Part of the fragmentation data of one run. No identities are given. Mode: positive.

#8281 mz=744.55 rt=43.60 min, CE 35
# m/z (Th)	Abundance
603.41	100.0

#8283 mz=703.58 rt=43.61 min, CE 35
# m/z (Th)	Abundance
502.45	2.1
520.67	1.9
560.37	7.0
564.05	1.3
578.53	59.9
626.17	4.6
685.34	100.0

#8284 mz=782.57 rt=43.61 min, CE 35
# m/z (Th)	Abundance
443.26	6.1
478.12	3.9
500.35	51.3
501.18	4.7
502.31	27.4
518.49	14.6
520.18	22.8
522.28	7.0
561.71	4.3
597.89	6.6
599.40	3.9
622.46	18.4
627.50	7.8
641.30	100.0
707.04	8.1
723.45	3.5
725.82	10.8

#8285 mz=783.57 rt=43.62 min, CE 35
# m/z (Th)	Abundance
269.48	9.5
291.49	8.8
355.26	18.6
501.40	19.9
502.46	67.5
503.32	45.0
504.07	34.5
518.64	40.6
520.06	100.0
520.71	31.6
523.31	7.2
599.32	33.5
628.20	3.4
641.84	29.8
642.67	8.6
693.07	8.1
723.34	5.8
724.86	24.7
740.52	6.2
761.50	26.2
765.36	6.2

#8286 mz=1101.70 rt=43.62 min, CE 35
# m/z (Th)	Abundance
339.21	5.9
391.26	2.3
485.32	15.5
486.20	7.0
504.30	4.8
514.24	4.0
536.21	2.3
598.41	3.1
607.37	13.7
632.27	3.3
637.26	3.2
647.24	26.8
665.20	100.0
833.26	2.2
834.26	3.1
859.07	2.7
891.29	4.5
892.32	7.7
970.38	4.7
988.48	5.9
1043.29	17.4
1083.53	29.0

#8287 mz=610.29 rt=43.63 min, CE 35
# m/z (Th)	Abundance
174.25	3.1
195.12	16.8
196.16	2.3
224.13	3.0
236.09	8.5
336.24	2.6
348.21	2.9
365.27	13.1
366.28	5.0
368.19	11.7
369.29	2.3
397.22	91.4
398.25	22.5
413.24	2.0
434.22	2.6
436.16	11.4
437.12	2.6
448.17	100.0
449.29	24.6
577.25	21.9
578.21	10.4
592.29	3.2

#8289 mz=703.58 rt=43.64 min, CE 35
# m/z (Th)	Abundance
520.57	1.5
560.51	8.4
578.42	52.7
626.41	4.5
685.26	100.0

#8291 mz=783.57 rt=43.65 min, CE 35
# m/z (Th)	Abundance
359.37	11.4
365.07	7.1
443.39	40.0
446.07	22.1
478.32	5.2
500.22	24.8
501.32	14.4
502.44	100.0
503.41	22.3
518.71	7.0
519.55	5.9
520.45	54.3
521.31	31.8
523.17	8.7
599.21	7.0
640.69	22.9
642.32	21.9
723.39	21.0
724.22	7.0
738.92	7.0
765.14	9.3
766.37	36.2

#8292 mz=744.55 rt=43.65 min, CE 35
# m/z (Th)	Abundance
603.43	100.0

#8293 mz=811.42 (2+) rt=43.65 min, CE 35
# m/z (Th)	Abundance
625.46	5.2
666.07	37.7
666.91	5.2
679.76	47.0
680.42	64.0
722.51	25.0
723.44	5.7
727.99	7.4
736.22	89.8
736.94	100.0
788.11	23.8
789.00	5.0
793.64	11.2
994.38	7.8
995.40	6.6
1065.40	16.0
1066.46	8.5
1164.45	29.4
1165.47	16.0
1166.52	5.8
1221.54	16.9
1222.52	12.0

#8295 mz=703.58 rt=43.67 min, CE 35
# m/z (Th)	Abundance
327.39	1.2
391.37	1.3
560.27	5.6
578.61	66.0
599.05	1.5
626.30	8.1
685.39	100.0

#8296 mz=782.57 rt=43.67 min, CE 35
# m/z (Th)	Abundance
239.91	12.9
262.29	6.0
341.17	5.7
455.55	6.1
500.47	7.5
502.26	52.9
504.52	9.8
518.15	6.9
520.21	16.0
521.72	12.2
522.38	10.5
557.38	8.9
599.56	9.4
641.47	100.0
644.31	16.2
708.47	15.3
737.26	6.2
762.83	10.2

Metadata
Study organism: Spinacia oleracea
Mass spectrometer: LTQ-FT (Thermo Fisher Scientific)
Sample: tissue: leaf; organism: Spinacia oleracea; cultivar: Wasesaradaakari
